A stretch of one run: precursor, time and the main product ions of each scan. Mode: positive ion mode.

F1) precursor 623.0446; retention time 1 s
m=558.015;h=33.81
m=541.009;h=15.22
m=540.006;h=100.00
m=478.986;h=5.60
m=477.991;h=37.86
m=475.996;h=19.44
m=457.981;h=6.02
m=455.988;h=16.34
m=415.972;h=16.69
m=413.977;h=10.89
m=393.971;h=18.47
m=351.960;h=7.44
m=331.955;h=9.49

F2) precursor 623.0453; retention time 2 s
m=558.017;h=32.71
m=541.009;h=10.43
m=540.006;h=100.00
m=477.989;h=43.83
m=475.994;h=16.56
m=455.986;h=11.81
m=415.974;h=14.40
m=413.978;h=11.56
m=393.971;h=19.00
m=353.954;h=4.38
m=351.960;h=4.45
m=333.950;h=4.69
m=331.952;h=10.26
m=289.942;h=4.53

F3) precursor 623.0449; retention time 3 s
m=558.017;h=30.59
m=541.007;h=11.45
m=540.007;h=100.00
m=478.982;h=4.89
m=477.988;h=40.69
m=475.995;h=19.22
m=457.983;h=4.76
m=455.986;h=13.00
m=415.972;h=10.77
m=413.975;h=11.04
m=393.971;h=15.48
m=353.955;h=4.84
m=351.962;h=6.85
m=331.953;h=11.55

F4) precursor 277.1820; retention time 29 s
m=223.145;h=42.14
m=193.002;h=20.87
m=174.991;h=49.76
m=164.107;h=65.82
m=156.981;h=53.32
m=146.997;h=19.82
m=138.969;h=29.74
m=128.986;h=65.43
m=128.106;h=25.42
m=110.975;h=100.00
m=96.044;h=21.51
m=86.097;h=39.31
m=84.081;h=22.75
m=81.033;h=17.54

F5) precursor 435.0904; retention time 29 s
m=335.063;h=19.58
m=317.056;h=23.90
m=299.044;h=7.89
m=293.016;h=10.16
m=275.007;h=20.83
m=235.046;h=9.95
m=211.014;h=8.64
m=199.028;h=10.91
m=193.003;h=69.68
m=181.018;h=6.00
m=174.992;h=78.12
m=157.985;h=7.75
m=156.981;h=100.00
m=138.970;h=11.99

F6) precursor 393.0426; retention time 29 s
m=293.018;h=8.40
m=275.007;h=15.95
m=256.996;h=3.49
m=211.014;h=5.64
m=194.007;h=3.05
m=193.002;h=49.34
m=175.996;h=4.50
m=174.991;h=88.33
m=157.985;h=3.28
m=156.981;h=100.00
m=138.970;h=11.86
m=128.986;h=6.71
m=110.976;h=7.35

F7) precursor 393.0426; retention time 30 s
m=293.018;h=4.41
m=275.008;h=15.54
m=256.996;h=2.63
m=211.013;h=7.88
m=194.006;h=2.46
m=193.002;h=50.54
m=175.995;h=4.10
m=174.991;h=84.47
m=157.984;h=5.65
m=156.981;h=100.00
m=138.971;h=14.75
m=128.986;h=5.55
m=110.975;h=8.39

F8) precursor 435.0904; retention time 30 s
m=335.065;h=10.50
m=317.056;h=18.41
m=293.017;h=8.98
m=275.007;h=18.86
m=253.061;h=9.33
m=235.050;h=5.46
m=211.012;h=13.76
m=199.028;h=8.19
m=193.003;h=66.70
m=175.994;h=6.13
m=174.992;h=88.33
m=157.985;h=5.46
m=156.981;h=100.00
m=138.971;h=8.90

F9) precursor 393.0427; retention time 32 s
m=293.019;h=4.33
m=275.008;h=15.75
m=256.996;h=3.99
m=211.013;h=6.40
m=194.007;h=2.63
m=193.002;h=50.98
m=175.994;h=4.61
m=174.991;h=87.74
m=157.984;h=4.82
m=156.981;h=100.00
m=146.996;h=2.73
m=138.970;h=18.21
m=128.986;h=4.70
m=110.976;h=10.48

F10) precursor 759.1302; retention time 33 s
m=624.035;h=2.02
m=623.030;h=14.90
m=622.029;h=100.00
m=139.094;h=2.06
m=138.091;h=18.46
m=122.068;h=2.02
m=121.065;h=34.25

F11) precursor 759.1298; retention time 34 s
m=623.031;h=14.83
m=622.028;h=100.00
m=139.095;h=2.31
m=138.092;h=18.99
m=122.068;h=3.89
m=121.065;h=39.53

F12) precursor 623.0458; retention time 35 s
m=558.018;h=25.74
m=541.008;h=9.79
m=540.007;h=100.00
m=477.991;h=25.82
m=475.995;h=17.03
m=457.983;h=7.49
m=455.989;h=12.89
m=415.973;h=9.44
m=413.976;h=11.45
m=393.969;h=14.02
m=331.956;h=6.57

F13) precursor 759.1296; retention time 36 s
m=624.036;h=2.47
m=623.031;h=12.44
m=622.030;h=100.00
m=139.095;h=2.50
m=138.091;h=22.86
m=122.068;h=3.61
m=121.065;h=36.69

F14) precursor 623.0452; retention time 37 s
m=558.017;h=32.46
m=541.005;h=12.90
m=540.006;h=100.00
m=477.990;h=34.77
m=475.994;h=19.16
m=457.981;h=5.20
m=455.988;h=14.55
m=415.973;h=11.41
m=413.979;h=8.39
m=393.972;h=15.49
m=351.961;h=6.54
m=331.954;h=6.22

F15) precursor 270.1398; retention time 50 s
m=132.064;h=3.98
m=122.069;h=11.18
m=121.065;h=100.00
m=103.054;h=27.10
m=93.069;h=10.44
m=91.054;h=17.27

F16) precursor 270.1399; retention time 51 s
m=252.126;h=4.98
m=132.066;h=5.04
m=122.067;h=8.70
m=121.065;h=100.00
m=105.043;h=4.40
m=104.057;h=4.40
m=103.055;h=25.05
m=93.070;h=20.34
m=91.054;h=12.68

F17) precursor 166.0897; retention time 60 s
m=120.081;h=39.38
m=119.073;h=6.25
m=118.064;h=5.18
m=105.044;h=11.40
m=103.054;h=100.00
m=95.049;h=10.93
m=91.054;h=18.13
m=84.960;h=10.21
m=79.055;h=7.41
m=77.038;h=14.54

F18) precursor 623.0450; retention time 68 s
m=558.017;h=35.21
m=541.008;h=12.14
m=540.006;h=100.00
m=478.982;h=7.05
m=477.990;h=38.43
m=475.994;h=20.81
m=457.987;h=5.94
m=455.988;h=18.08
m=415.974;h=14.91
m=413.978;h=13.76
m=393.972;h=19.40
m=351.960;h=6.09
m=331.954;h=9.89
m=125.990;h=6.02

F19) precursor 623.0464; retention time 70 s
m=558.016;h=29.81
m=541.007;h=7.91
m=540.006;h=100.00
m=478.988;h=5.62
m=477.991;h=35.48
m=475.995;h=16.48
m=457.984;h=5.91
m=455.990;h=13.31
m=415.975;h=10.18
m=413.978;h=12.74
m=393.973;h=13.34
m=351.962;h=4.43
m=333.951;h=4.13
m=331.953;h=8.26

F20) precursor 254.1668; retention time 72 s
m=254.163;h=6.58
m=234.953;h=10.31
m=196.113;h=10.75
m=195.113;h=100.00
m=194.130;h=8.45
m=167.118;h=40.89
m=158.929;h=5.33
m=154.074;h=5.69
m=125.071;h=36.45
m=122.097;h=9.06
m=98.061;h=11.91
m=70.066;h=23.21

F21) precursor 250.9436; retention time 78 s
m=195.113;h=100.00
m=194.134;h=10.22
m=192.916;h=6.59
m=188.923;h=5.70
m=174.900;h=6.00
m=167.114;h=18.65
m=140.919;h=7.84
m=125.073;h=6.51
m=98.062;h=6.44
m=84.960;h=8.51

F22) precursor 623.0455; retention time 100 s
m=559.013;h=4.94
m=558.018;h=37.80
m=541.011;h=12.08
m=540.006;h=100.00
m=478.994;h=4.58
m=477.989;h=31.80
m=475.993;h=19.37
m=457.986;h=6.95
m=455.984;h=14.83
m=415.972;h=10.46
m=413.977;h=9.46
m=393.972;h=17.22
m=351.958;h=6.02
m=331.956;h=11.36

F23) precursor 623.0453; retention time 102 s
m=558.016;h=38.46
m=541.009;h=10.19
m=540.005;h=100.00
m=496.000;h=4.91
m=478.985;h=5.33
m=477.990;h=44.20
m=475.992;h=23.89
m=455.987;h=18.72
m=415.970;h=12.35
m=413.975;h=11.98
m=393.969;h=16.23
m=353.958;h=7.31
m=351.958;h=8.85
m=331.954;h=8.37

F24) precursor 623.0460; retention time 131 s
m=558.019;h=30.03
m=541.009;h=10.46
m=540.006;h=100.00
m=477.990;h=36.31
m=475.993;h=19.74
m=457.979;h=4.63
m=455.987;h=19.42
m=415.974;h=16.18
m=413.975;h=10.21
m=393.970;h=13.66
m=351.964;h=5.87
m=331.952;h=7.10
m=289.944;h=4.47
m=125.991;h=4.50

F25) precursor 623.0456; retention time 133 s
m=559.020;h=4.50
m=558.015;h=32.74
m=541.014;h=16.86
m=540.008;h=100.00
m=478.986;h=4.82
m=477.992;h=34.85
m=475.992;h=20.82
m=457.980;h=5.56
m=455.988;h=15.49
m=415.973;h=8.86
m=413.978;h=11.47
m=393.971;h=21.54
m=331.952;h=10.33
m=289.944;h=4.71

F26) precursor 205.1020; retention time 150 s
m=170.060;h=5.61
m=146.060;h=20.78
m=144.081;h=16.88
m=143.072;h=50.05
m=142.065;h=19.96
m=132.081;h=25.42
m=130.064;h=26.12
m=128.050;h=7.64
m=119.067;h=10.16
m=118.065;h=100.00
m=117.058;h=31.93
m=116.057;h=8.65
m=115.055;h=51.81
m=91.054;h=35.84

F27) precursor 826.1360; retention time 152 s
m=716.885;h=3.00
m=624.036;h=4.87
m=623.034;h=16.55
m=622.028;h=100.00
m=610.195;h=2.89
m=542.233;h=3.10
m=249.060;h=3.35
m=206.111;h=3.25
m=205.096;h=14.87
m=188.071;h=28.03

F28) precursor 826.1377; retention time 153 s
m=644.009;h=5.62
m=623.034;h=11.76
m=622.031;h=100.00
m=621.967;h=5.62
m=249.061;h=12.93
m=205.097;h=31.15
m=188.069;h=43.07
m=158.966;h=4.87

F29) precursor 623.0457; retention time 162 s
m=558.016;h=36.44
m=541.007;h=11.63
m=540.007;h=100.00
m=478.990;h=5.76
m=477.990;h=37.51
m=475.991;h=20.07
m=457.980;h=5.79
m=455.986;h=17.51
m=415.971;h=12.22
m=413.978;h=8.01
m=393.970;h=15.18
m=373.964;h=6.27
m=353.956;h=7.32
m=331.954;h=5.76

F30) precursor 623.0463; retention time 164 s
m=558.017;h=34.77
m=541.010;h=11.39
m=540.006;h=100.00
m=477.989;h=35.98
m=475.995;h=24.63
m=457.981;h=6.46
m=455.988;h=27.02
m=415.973;h=18.97
m=413.975;h=11.09
m=393.971;h=22.52
m=351.961;h=5.85
m=331.954;h=8.39
m=289.946;h=7.09
m=125.991;h=6.83

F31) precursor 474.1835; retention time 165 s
m=347.133;h=6.54
m=346.131;h=20.80
m=345.130;h=100.00
m=329.126;h=5.72
m=328.124;h=16.41
m=327.120;h=69.82
m=302.126;h=14.66
m=284.112;h=12.18
m=242.094;h=10.27
m=184.074;h=7.21
m=177.052;h=6.54
m=145.027;h=5.63
m=132.046;h=12.84
m=84.081;h=6.13

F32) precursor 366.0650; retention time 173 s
m=306.039;h=20.43
m=305.034;h=100.00
m=286.070;h=10.70
m=272.056;h=37.77
m=262.026;h=13.75
m=185.012;h=59.96
m=184.005;h=17.32
m=165.054;h=78.27
m=164.045;h=14.06
m=157.020;h=10.59
m=155.016;h=21.22
m=151.025;h=13.64
m=140.998;h=12.79
m=123.044;h=20.08

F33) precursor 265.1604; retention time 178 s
m=177.054;h=39.99
m=150.063;h=7.31
m=149.060;h=34.35
m=146.033;h=21.72
m=145.029;h=98.68
m=134.038;h=12.57
m=120.082;h=42.11
m=118.038;h=4.57
m=117.034;h=100.00
m=116.066;h=6.17
m=103.054;h=27.54
m=91.052;h=8.74
m=89.038;h=28.86
m=70.065;h=13.37

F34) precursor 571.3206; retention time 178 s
m=329.186;h=11.43
m=324.201;h=7.31
m=323.199;h=17.09
m=243.132;h=11.61
m=231.116;h=9.59
m=230.114;h=100.00
m=225.123;h=6.57
m=216.141;h=11.74
m=215.140;h=47.39
m=213.086;h=18.57
m=204.057;h=7.01
m=197.130;h=10.69
m=196.134;h=16.85
m=133.057;h=7.31

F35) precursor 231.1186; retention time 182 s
m=176.979;h=8.64
m=169.087;h=5.58
m=168.082;h=14.97
m=167.076;h=16.92
m=158.096;h=39.97
m=157.087;h=7.90
m=156.080;h=12.08
m=155.059;h=12.36
m=144.078;h=27.51
m=143.073;h=100.00
m=130.063;h=9.57
m=118.066;h=17.75
m=117.057;h=13.20
m=91.055;h=7.15

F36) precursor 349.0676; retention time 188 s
m=331.049;h=8.18
m=303.055;h=5.75
m=291.039;h=7.87
m=290.043;h=14.90
m=289.039;h=100.00
m=257.064;h=9.23
m=256.060;h=56.98
m=169.018;h=55.76
m=168.010;h=13.27
m=165.055;h=5.87
m=164.047;h=5.63
m=136.050;h=6.23
m=135.045;h=8.47
m=123.044;h=7.66

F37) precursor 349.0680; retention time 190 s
m=331.047;h=7.26
m=303.056;h=7.98
m=290.039;h=11.04
m=289.039;h=100.00
m=257.066;h=12.01
m=256.060;h=40.31
m=170.021;h=6.79
m=169.018;h=67.38
m=168.012;h=19.75
m=165.054;h=7.72
m=164.046;h=10.96
m=163.039;h=8.48
m=141.022;h=8.77
m=135.043;h=10.58

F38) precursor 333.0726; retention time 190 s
m=275.051;h=9.23
m=274.046;h=8.98
m=273.045;h=73.05
m=272.048;h=12.82
m=261.037;h=9.40
m=253.078;h=10.98
m=245.044;h=13.15
m=241.073;h=23.55
m=240.066;h=34.45
m=161.045;h=37.43
m=154.027;h=14.06
m=153.022;h=100.00
m=135.042;h=17.31
m=119.035;h=10.65

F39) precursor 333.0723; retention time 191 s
m=315.056;h=10.38
m=274.049;h=12.92
m=273.044;h=80.81
m=261.043;h=8.42
m=259.022;h=7.95
m=245.054;h=9.97
m=241.068;h=16.54
m=240.064;h=27.37
m=161.047;h=14.87
m=155.017;h=12.22
m=153.022;h=100.00
m=119.033;h=7.84
m=106.041;h=10.61
m=86.097;h=9.16

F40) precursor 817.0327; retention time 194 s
m=424.006;h=2.99
m=422.999;h=22.94
m=422.002;h=15.48
m=421.964;h=3.82
m=421.001;h=100.00
m=420.005;h=15.16
m=419.003;h=94.29
m=417.995;h=7.61
m=417.499;h=3.64
m=416.995;h=6.01
m=326.985;h=5.86
m=238.984;h=5.30
m=223.017;h=2.69
m=163.014;h=7.31

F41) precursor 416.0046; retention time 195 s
m=326.970;h=16.14
m=309.002;h=32.52
m=296.961;h=13.46
m=290.995;h=33.67
m=290.969;h=13.09
m=238.986;h=67.97
m=237.028;h=16.89
m=236.984;h=24.15
m=221.018;h=100.00
m=218.978;h=13.09
m=198.992;h=26.05
m=163.015;h=46.39
m=158.995;h=12.96
m=127.038;h=42.31

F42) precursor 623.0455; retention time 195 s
m=559.023;h=5.40
m=558.016;h=36.13
m=541.009;h=14.12
m=540.007;h=100.00
m=478.984;h=5.26
m=477.989;h=46.12
m=475.994;h=19.85
m=457.984;h=8.22
m=455.988;h=21.38
m=415.971;h=14.28
m=413.977;h=13.92
m=393.970;h=16.43
m=331.955;h=6.74
m=125.992;h=5.09

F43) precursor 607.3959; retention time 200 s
m=396.270;h=10.23
m=395.264;h=34.13
m=367.267;h=8.38
m=312.196;h=7.52
m=297.201;h=29.15
m=296.196;h=83.59
m=214.126;h=17.69
m=213.123;h=100.00
m=213.096;h=5.79
m=198.130;h=12.88
m=197.128;h=43.26
m=169.133;h=40.60
m=116.070;h=14.36
m=70.065;h=5.85

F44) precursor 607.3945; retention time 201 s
m=492.320;h=4.10
m=396.266;h=5.15
m=395.264;h=25.15
m=393.249;h=3.77
m=367.271;h=14.09
m=297.200;h=13.57
m=296.198;h=86.91
m=214.128;h=10.75
m=213.124;h=100.00
m=198.133;h=7.04
m=197.128;h=66.80
m=170.137;h=4.39
m=169.133;h=28.56
m=116.069;h=3.84

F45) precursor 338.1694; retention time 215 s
m=336.159;h=98.59
m=294.908;h=78.09
m=161.107;h=98.59
m=156.973;h=100.00

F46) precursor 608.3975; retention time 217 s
m=593.383;h=9.78
m=396.267;h=9.03
m=395.266;h=25.15
m=367.274;h=8.84
m=297.205;h=13.50
m=296.198;h=69.73
m=214.124;h=8.66
m=213.123;h=100.00
m=198.134;h=8.29
m=197.130;h=70.51
m=169.135;h=17.97
m=145.052;h=7.07
m=133.084;h=12.66
m=116.073;h=8.01

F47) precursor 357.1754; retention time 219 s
m=310.909;h=65.63
m=296.968;h=74.21
m=291.043;h=64.54
m=277.098;h=79.60
m=260.108;h=100.00
m=183.075;h=82.84
m=84.080;h=74.21

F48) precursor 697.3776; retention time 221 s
m=644.020;h=100.00
m=523.365;h=90.75
m=70.067;h=98.46

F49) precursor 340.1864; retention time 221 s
m=337.669;h=100.00
m=154.065;h=72.11
m=97.996;h=69.75

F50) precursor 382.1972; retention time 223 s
m=379.680;h=100.00
m=331.213;h=44.44
m=156.982;h=42.23

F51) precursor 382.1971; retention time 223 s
m=380.679;h=53.72
m=380.178;h=58.95
m=359.169;h=48.49
m=357.668;h=47.74
m=331.217;h=42.53
m=307.997;h=42.53
m=274.989;h=50.00
m=215.162;h=46.99
m=70.066;h=100.00

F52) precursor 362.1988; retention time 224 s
m=360.175;h=100.00
m=315.181;h=37.96
m=261.007;h=37.96
m=258.872;h=39.23
m=251.095;h=51.91
m=133.085;h=46.19
m=111.045;h=38.60
m=90.977;h=39.23

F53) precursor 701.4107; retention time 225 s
m=698.358;h=31.05
m=644.019;h=100.00
m=398.125;h=28.03

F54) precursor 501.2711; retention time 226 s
m=499.252;h=28.01
m=498.757;h=100.00
m=498.251;h=79.73
m=415.070;h=22.18
m=396.153;h=23.34
m=361.125;h=24.12

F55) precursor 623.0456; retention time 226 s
m=558.018;h=31.45
m=541.011;h=8.13
m=540.005;h=100.00
m=477.990;h=34.86
m=475.993;h=21.25
m=457.985;h=9.16
m=455.991;h=12.05
m=415.968;h=11.31
m=413.980;h=12.12
m=395.971;h=5.59
m=393.974;h=18.37
m=351.959;h=8.04
m=331.954;h=8.89
m=289.943;h=7.85

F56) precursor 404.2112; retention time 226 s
m=401.702;h=100.00
m=401.204;h=47.05
m=363.894;h=24.32
m=347.181;h=31.38
m=257.126;h=23.14
m=177.110;h=25.10

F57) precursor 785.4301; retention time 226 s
m=782.333;h=100.00

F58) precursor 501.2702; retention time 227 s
m=499.240;h=35.19
m=498.752;h=100.00
m=498.252;h=66.68
m=398.839;h=22.23
m=349.189;h=25.21
m=290.964;h=22.60
m=251.089;h=21.49
m=183.112;h=21.49
m=180.101;h=26.30

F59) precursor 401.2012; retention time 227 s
m=379.183;h=100.00
m=375.081;h=73.35
m=346.199;h=64.44
m=318.872;h=75.51
m=258.943;h=64.44
m=240.129;h=64.44
m=206.929;h=88.87
m=177.974;h=65.55
m=133.972;h=85.53
m=117.957;h=92.21

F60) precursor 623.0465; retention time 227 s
m=559.017;h=6.89
m=558.016;h=33.79
m=541.006;h=9.23
m=540.006;h=100.00
m=477.989;h=38.50
m=475.991;h=12.74
m=455.991;h=17.30
m=415.974;h=13.48
m=413.979;h=10.44
m=393.970;h=20.38
m=351.957;h=8.81
m=331.953;h=8.09
m=289.947;h=5.25
m=125.990;h=5.68

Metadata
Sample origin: Homo sapiens
MS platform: maXis
Preparation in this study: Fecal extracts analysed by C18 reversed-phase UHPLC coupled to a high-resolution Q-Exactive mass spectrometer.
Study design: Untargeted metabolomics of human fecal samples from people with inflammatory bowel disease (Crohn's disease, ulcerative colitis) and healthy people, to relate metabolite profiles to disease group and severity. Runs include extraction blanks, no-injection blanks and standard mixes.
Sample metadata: material: feces; clinical group: Crohn's disease
Study: IBD Severity Part 2 Human Samples
